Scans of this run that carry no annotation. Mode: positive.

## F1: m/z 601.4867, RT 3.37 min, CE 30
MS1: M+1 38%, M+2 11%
151.8134 <924>; 194.9069 <957>; 196.2146 <947>; 407.2943 <999>

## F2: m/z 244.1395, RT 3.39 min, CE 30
80.1027 <37>; 92.1030 <89>; 101.0089 <205>; 101.9503 <139>; 119.0191 <999>; 137.0292 <221>; 137.9716 <33>; 142.0350 <531>; 160.0453 <135>; 160.9867 <41>
161.0419 <37>; 161.0659 <819>; 179.0760 <466>; 179.9575 <61>; 184.0820 <43>

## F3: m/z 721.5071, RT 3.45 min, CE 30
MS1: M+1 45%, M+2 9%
59.0613 <999>; 92.1035 <444>; 400.2864 <188>; 460.4191 <191>

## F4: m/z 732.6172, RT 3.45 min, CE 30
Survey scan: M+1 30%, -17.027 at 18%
100.1043 <477>; 120.9953 <999>; 127.9873 <474>; 185.1046 <472>; 235.8297 <549>

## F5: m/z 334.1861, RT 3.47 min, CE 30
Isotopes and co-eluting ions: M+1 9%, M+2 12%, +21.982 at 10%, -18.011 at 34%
59.9745 <614>; 63.0356 <678>; 95.1049 <999>; 102.0205 <716>; 267.9751 <788>; 292.1599 <851>

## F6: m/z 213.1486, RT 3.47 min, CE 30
91.8725 <747>; 92.1034 <999>; 97.1146 <944>; 169.1949 <899>

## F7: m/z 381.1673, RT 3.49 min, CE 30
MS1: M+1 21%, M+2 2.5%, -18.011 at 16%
52.0052 <160>; 62.0075 <143>; 109.8637 <154>; 125.8640 <158>; 130.0581 <194>; 151.1277 <169>; 198.2149 <175>; 381.1646 <999>

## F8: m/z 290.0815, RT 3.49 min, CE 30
52.9274 <35>; 60.9132 <47>; 79.0060 <43>; 92.1032 <125>; 127.0756 <57>; 145.9672 <52>; 169.0863 <78>; 179.0197 <45>; 187.9768 <220>; 188.0189 <47>
205.9877 <999>; 246.0191 <99>; 265.2566 <53>

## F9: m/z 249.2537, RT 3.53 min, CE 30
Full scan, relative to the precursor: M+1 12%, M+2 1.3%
118.1228 <384>; 132.1383 <999>

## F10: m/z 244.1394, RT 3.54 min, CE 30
101.0088 <232>; 101.9503 <180>; 119.0192 <999>; 137.0293 <174>; 142.0348 <617>; 143.0542 <81>; 160.0456 <129>; 161.0654 <690>; 179.0765 <344>

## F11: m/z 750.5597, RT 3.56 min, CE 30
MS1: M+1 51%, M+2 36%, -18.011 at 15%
88.1125 <999>; 92.1000 <153>; 92.1047 <257>; 504.0384 <194>

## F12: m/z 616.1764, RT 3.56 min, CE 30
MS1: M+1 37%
66.9787 <732>; 92.1043 <999>; 347.9400 <839>; 425.8038 <907>; 582.6360 <931>

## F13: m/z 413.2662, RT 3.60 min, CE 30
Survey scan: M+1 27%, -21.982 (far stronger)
59.0614 <349>; 92.1041 <715>; 94.9187 <345>; 135.0804 <743>; 146.9709 <451>; 191.1064 <999>; 225.7612 <388>; 299.9741 <388>; 413.2656 <806>

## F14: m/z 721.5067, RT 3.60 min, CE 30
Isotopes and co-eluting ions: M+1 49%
59.0611 <999>; 92.1034 <979>; 92.8939 <263>; 246.0467 <263>; 357.0266 <275>; 520.4576 <296>

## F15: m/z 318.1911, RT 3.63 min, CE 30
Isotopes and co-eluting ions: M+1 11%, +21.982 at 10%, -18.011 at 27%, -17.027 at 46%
54.0119 <793>; 92.0997 <999>; 150.0219 <836>; 188.9594 <964>

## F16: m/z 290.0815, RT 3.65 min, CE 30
92.1002 <37>; 92.1053 <68>; 145.9665 <31>; 169.0862 <80>; 187.9768 <239>; 205.9874 <999>; 242.2478 <31>; 246.0191 <118>; 248.0346 <82>; 250.0029 <32>

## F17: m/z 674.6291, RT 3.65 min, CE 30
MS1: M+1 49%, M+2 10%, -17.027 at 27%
63.3443 <480>; 83.5392 <643>; 169.0961 <553>; 188.3199 <522>; 192.4131 <702>; 224.1456 <501>; 657.6002 <999>

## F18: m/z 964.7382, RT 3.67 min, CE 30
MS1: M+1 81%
74.9855 <773>; 91.0596 <777>; 307.2753 <858>; 654.3921 <935>; 764.7188 <999>

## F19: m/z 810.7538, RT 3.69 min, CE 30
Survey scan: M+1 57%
57.0708 <662>; 71.0863 <586>; 81.0706 <428>; 85.1016 <504>; 95.0860 <639>; 184.0739 <977>; 198.8449 <368>; 212.2283 <340>; 537.4849 <999>; 551.4995 <777>
583.5698 <354>; 696.1025 <370>

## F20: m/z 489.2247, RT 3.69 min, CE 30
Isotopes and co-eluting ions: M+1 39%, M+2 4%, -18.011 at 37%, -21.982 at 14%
59.0613 <567>; 68.8822 <224>; 92.0996 <285>; 92.1048 <895>; 171.2235 <272>; 293.3227 <286>; 309.0719 <243>; 467.2676 <260>; 489.2220 <999>

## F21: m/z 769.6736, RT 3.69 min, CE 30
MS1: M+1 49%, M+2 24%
62.0340 <599>; 92.1048 <999>; 98.0541 <635>; 229.0026 <796>; 357.2190 <754>; 370.9570 <857>

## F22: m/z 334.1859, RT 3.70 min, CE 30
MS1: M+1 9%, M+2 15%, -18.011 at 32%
63.0874 <748>; 86.8735 <916>; 117.9801 <762>; 159.9821 <918>; 188.7887 <999>; 207.9999 <849>; 265.0213 <817>

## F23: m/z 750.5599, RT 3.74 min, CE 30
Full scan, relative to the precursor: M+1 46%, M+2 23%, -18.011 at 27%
54.0761 <165>; 55.9450 <168>; 88.1126 <999>; 204.8738 <218>

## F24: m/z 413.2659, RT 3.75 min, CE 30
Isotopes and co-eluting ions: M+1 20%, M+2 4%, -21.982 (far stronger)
51.9057 <254>; 71.0848 <275>; 82.9568 <289>; 92.1033 <638>; 94.0710 <263>; 135.0806 <508>; 191.1059 <999>; 207.1793 <290>; 217.1802 <363>; 307.2721 <316>
338.7618 <319>; 413.2640 <546>

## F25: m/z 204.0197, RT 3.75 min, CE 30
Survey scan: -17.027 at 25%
92.1016 <474>; 101.1119 <389>; 120.0206 <434>; 143.0282 <373>; 161.9984 <461>; 187.9772 <999>

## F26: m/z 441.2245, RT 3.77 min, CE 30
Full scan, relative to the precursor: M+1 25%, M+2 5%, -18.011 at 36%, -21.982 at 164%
73.6475 <133>; 92.1041 <177>; 93.1999 <151>; 105.3426 <145>; 201.6864 <140>; 203.8180 <143>; 441.2295 <999>

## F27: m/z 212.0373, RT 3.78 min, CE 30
56.0723 <687>; 57.0705 <827>; 92.1053 <866>; 113.0315 <999>

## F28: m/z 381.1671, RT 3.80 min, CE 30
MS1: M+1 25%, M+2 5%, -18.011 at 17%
54.9666 <180>; 84.0695 <194>; 92.1024 <296>; 248.9092 <215>; 266.1828 <190>; 381.1650 <999>

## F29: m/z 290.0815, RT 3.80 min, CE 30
92.1019 <31>; 145.9668 <53>; 169.0861 <135>; 187.9766 <219>; 205.9876 <999>; 228.0093 <33>; 246.0193 <150>; 248.0339 <103>

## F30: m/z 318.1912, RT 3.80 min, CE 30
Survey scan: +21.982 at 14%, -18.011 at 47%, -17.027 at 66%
56.9245 <681>; 92.1036 <751>; 157.8547 <685>; 172.1865 <795>; 197.7701 <787>; 225.0931 <785>; 258.2689 <999>

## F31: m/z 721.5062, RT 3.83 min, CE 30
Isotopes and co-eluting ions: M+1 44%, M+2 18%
57.0808 <226>; 59.0612 <999>; 115.0019 <297>; 288.9272 <338>; 311.8360 <317>

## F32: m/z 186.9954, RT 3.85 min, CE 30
82.0740 <233>; 96.9166 <250>; 98.9845 <334>; 104.9927 <999>; 145.9663 <963>; 160.8030 <246>; 163.9777 <961>

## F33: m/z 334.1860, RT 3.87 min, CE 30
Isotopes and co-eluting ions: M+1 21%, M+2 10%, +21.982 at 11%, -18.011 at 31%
92.1040 <999>; 94.0850 <260>; 230.7970 <279>; 254.9765 <275>; 302.7418 <322>

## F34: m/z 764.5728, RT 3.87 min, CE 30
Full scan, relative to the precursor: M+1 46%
59.0615 <234>; 92.1033 <324>; 100.0198 <263>; 102.1281 <999>; 282.2161 <368>; 298.9594 <269>; 311.9516 <274>; 412.9613 <336>

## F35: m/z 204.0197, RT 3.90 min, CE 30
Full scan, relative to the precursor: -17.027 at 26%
92.1040 <999>; 145.1489 <454>; 145.9673 <521>; 187.9770 <770>

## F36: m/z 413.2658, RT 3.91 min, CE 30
59.0613 <336>; 135.0809 <401>; 155.0114 <307>; 188.9268 <272>; 191.1065 <999>; 213.0596 <260>; 217.0726 <272>; 228.8301 <278>; 356.8336 <289>

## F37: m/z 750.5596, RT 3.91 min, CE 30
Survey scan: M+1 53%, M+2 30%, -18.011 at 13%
65.1221 <198>; 70.5261 <161>; 85.1768 <165>; 88.1129 <999>; 99.6469 <195>; 112.3908 <201>; 153.5541 <202>; 167.8089 <201>; 188.5430 <201>; 209.6213 <193>
340.6043 <245>; 728.1500 <249>

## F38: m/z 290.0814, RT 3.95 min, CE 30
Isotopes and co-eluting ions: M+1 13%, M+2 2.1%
92.1038 <40>; 145.9666 <35>; 163.9776 <33>; 169.0857 <57>; 169.9664 <32>; 187.9771 <208>; 205.9875 <999>; 246.0196 <136>; 248.0348 <92>

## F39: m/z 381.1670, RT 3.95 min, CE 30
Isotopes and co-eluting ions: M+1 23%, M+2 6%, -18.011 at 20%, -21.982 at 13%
61.6284 <330>; 63.7032 <302>; 89.3199 <396>; 96.5513 <313>; 117.6190 <381>; 157.4322 <349>; 185.6166 <337>; 381.1660 <999>

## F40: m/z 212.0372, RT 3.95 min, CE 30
65.9928 <433>; 92.1014 <948>; 92.1065 <552>; 94.0654 <515>; 99.0450 <550>; 132.9433 <471>; 146.9741 <999>; 148.8079 <511>; 169.9899 <810>

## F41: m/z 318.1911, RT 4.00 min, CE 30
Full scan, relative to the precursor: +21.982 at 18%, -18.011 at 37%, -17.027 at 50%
51.2317 <785>; 58.2132 <780>; 59.1446 <826>; 62.2755 <838>; 62.9004 <962>; 108.9658 <965>; 138.8661 <999>

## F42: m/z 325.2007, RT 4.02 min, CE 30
71.9907 <139>; 109.9556 <149>; 112.0408 <146>; 284.2943 <999>

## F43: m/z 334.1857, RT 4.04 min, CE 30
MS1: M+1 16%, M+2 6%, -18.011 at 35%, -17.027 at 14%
83.0106 <894>; 91.1183 <981>; 92.1051 <824>; 98.8677 <958>; 218.2253 <999>; 298.8565 <993>

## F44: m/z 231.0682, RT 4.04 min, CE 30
55.9995 <592>; 86.8955 <857>; 95.0863 <720>; 111.0450 <890>; 126.8337 <776>; 156.1841 <999>; 193.9658 <783>

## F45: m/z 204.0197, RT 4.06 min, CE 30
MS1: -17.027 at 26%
71.7404 <443>; 75.4824 <420>; 103.6755 <442>; 121.2045 <484>; 162.6351 <406>; 187.9776 <999>; 192.3670 <439>

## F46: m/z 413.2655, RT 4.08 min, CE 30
92.1042 <388>; 135.0809 <383>; 153.8773 <369>; 161.0965 <394>; 182.1628 <439>; 191.1068 <999>; 199.9361 <329>; 337.2829 <347>

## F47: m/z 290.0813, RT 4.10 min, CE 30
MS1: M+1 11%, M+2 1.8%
92.1029 <37>; 145.9667 <37>; 169.0858 <86>; 169.9656 <37>; 172.9894 <31>; 187.9769 <234>; 205.9875 <999>; 246.0184 <111>; 248.0346 <86>

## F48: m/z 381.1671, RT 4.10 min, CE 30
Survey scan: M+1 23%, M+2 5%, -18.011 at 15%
60.4469 <248>; 88.3620 <272>; 92.1038 <999>; 94.2315 <373>; 112.7817 <291>; 124.3711 <374>; 220.9472 <323>; 381.1660 <979>

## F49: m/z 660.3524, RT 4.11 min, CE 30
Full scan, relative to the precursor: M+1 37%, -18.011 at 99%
92.1037 <686>; 135.0804 <999>; 173.0966 <503>; 191.1057 <792>; 251.8154 <534>; 296.3572 <472>

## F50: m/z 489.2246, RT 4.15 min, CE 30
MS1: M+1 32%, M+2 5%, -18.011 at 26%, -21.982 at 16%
92.1046 <291>; 97.9529 <194>; 324.0106 <225>; 337.7103 <280>; 407.8087 <285>; 486.2987 <235>; 489.2228 <999>

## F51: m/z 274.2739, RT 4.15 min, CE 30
92.1040 <179>; 176.9275 <184>; 223.2023 <163>; 274.2726 <999>

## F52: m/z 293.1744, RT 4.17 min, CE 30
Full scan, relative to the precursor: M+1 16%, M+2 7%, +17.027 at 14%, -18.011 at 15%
68.9640 <193>; 92.1027 <336>; 232.8205 <211>; 237.1126 <379>; 293.1737 <999>

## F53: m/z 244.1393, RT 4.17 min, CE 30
92.1020 <217>; 101.0092 <179>; 101.9503 <193>; 119.0191 <945>; 137.0298 <343>; 142.0347 <545>; 160.0444 <155>; 161.0656 <999>; 179.0765 <509>

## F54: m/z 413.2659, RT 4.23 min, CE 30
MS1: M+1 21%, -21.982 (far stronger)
59.0612 <386>; 87.0695 <300>; 92.1043 <336>; 135.0804 <606>; 146.8948 <303>; 191.1066 <999>; 195.8684 <302>; 396.2003 <317>

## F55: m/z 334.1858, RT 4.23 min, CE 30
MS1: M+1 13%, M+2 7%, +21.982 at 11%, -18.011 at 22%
55.4778 <469>; 59.5539 <468>; 82.0596 <607>; 92.1014 <999>; 109.3358 <560>; 170.6809 <657>

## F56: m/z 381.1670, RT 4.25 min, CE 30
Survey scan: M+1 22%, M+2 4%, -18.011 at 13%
92.1010 <180>; 119.9238 <170>; 263.9886 <195>; 381.1656 <999>

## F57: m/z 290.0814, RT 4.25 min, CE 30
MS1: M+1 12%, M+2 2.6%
92.1032 <30>; 145.9665 <45>; 163.9770 <33>; 169.0860 <52>; 169.9670 <33>; 187.9768 <244>; 205.9875 <999>; 246.0186 <117>; 248.0341 <114>

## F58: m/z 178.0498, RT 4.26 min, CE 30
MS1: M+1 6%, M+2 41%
92.1056 <999>; 135.9564 <495>; 153.9661 <408>

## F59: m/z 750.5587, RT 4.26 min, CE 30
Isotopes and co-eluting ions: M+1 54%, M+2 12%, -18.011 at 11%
87.9688 <248>; 88.1124 <999>; 92.1028 <457>; 142.8820 <222>; 165.9927 <257>; 347.0495 <235>; 395.8564 <242>; 685.4625 <295>

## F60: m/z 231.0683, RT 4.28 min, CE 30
92.1028 <680>; 125.0962 <635>; 146.9749 <800>; 156.0311 <508>; 171.0650 <999>; 173.0341 <567>

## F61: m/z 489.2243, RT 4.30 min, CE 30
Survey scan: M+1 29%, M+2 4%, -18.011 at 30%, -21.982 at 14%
59.0611 <470>; 92.1018 <237>; 92.9534 <209>; 218.1461 <237>; 225.9109 <245>; 316.2980 <215>; 489.2224 <999>

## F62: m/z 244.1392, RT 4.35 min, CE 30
92.1050 <85>; 101.0088 <258>; 101.9500 <107>; 119.0192 <999>; 137.0296 <280>; 142.0347 <624>; 160.0452 <119>; 161.0661 <929>; 179.0765 <494>; 209.2361 <75>

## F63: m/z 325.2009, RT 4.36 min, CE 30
123.0809 <255>; 284.2938 <999>; 304.9814 <211>; 313.7859 <243>

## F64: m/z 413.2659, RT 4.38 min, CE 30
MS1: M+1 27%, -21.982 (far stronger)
88.9629 <293>; 92.1027 <346>; 135.0804 <437>; 156.0516 <327>; 161.0952 <359>; 191.1065 <999>; 234.8900 <358>; 313.0517 <401>; 389.9639 <384>

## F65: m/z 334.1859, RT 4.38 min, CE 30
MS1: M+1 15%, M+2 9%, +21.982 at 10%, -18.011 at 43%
50.7106 <817>; 61.3555 <948>; 68.7204 <900>; 70.8592 <999>; 73.3392 <896>; 96.2992 <842>; 97.0655 <899>

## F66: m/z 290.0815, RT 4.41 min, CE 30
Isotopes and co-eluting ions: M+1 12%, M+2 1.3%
145.9667 <35>; 169.0859 <66>; 169.9661 <35>; 187.9771 <209>; 205.9875 <999>; 246.0189 <119>; 248.0335 <80>

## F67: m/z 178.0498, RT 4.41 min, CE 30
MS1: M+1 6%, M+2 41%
52.0105 <342>; 76.9290 <381>; 92.1022 <999>

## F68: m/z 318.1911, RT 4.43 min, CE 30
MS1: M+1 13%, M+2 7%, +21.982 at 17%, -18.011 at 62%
55.2890 <660>; 61.9728 <815>; 64.3827 <744>; 68.4055 <762>; 70.7569 <958>; 71.1796 <814>; 87.4652 <694>; 89.9880 <647>; 109.7796 <789>; 119.8008 <870>
141.4002 <768>; 143.5510 <979>; 259.3750 <999>; 260.6858 <934>; 297.9217 <983>

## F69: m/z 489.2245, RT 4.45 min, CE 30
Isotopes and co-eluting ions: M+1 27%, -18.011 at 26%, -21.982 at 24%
59.0612 <456>; 64.8945 <368>; 92.1036 <449>; 107.9470 <401>; 237.0979 <476>; 389.0220 <430>; 489.2213 <999>

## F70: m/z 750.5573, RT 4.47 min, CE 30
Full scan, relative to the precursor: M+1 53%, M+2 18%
83.9834 <219>; 88.1123 <999>; 92.1045 <221>; 316.1123 <219>

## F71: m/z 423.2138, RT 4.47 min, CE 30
206.0054 <475>; 272.8984 <522>; 357.9995 <478>; 385.0426 <483>; 423.2110 <999>

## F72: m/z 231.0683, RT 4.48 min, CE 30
92.1028 <894>; 105.0781 <525>; 111.0447 <574>; 146.9742 <999>

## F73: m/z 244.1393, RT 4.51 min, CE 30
81.9059 <69>; 101.0089 <231>; 101.1312 <85>; 119.0191 <999>; 120.0024 <69>; 129.8463 <70>; 137.0295 <247>; 142.0349 <589>; 160.0456 <191>; 160.9868 <100>
161.0657 <804>; 161.0939 <88>; 179.0766 <320>; 185.8162 <69>

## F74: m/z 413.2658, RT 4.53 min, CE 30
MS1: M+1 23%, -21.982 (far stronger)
61.0040 <226>; 92.1041 <857>; 99.0611 <243>; 135.0797 <393>; 191.1065 <999>; 378.3987 <305>

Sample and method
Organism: Homo sapiens
Mass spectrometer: Thermo Q Exactive Orbitrap
Method: lipidomics, positive mode
Material: cultured CD34+-derived reticulocytes
Extract: MeOH:MeCN:H2O (5:3:2)
Study: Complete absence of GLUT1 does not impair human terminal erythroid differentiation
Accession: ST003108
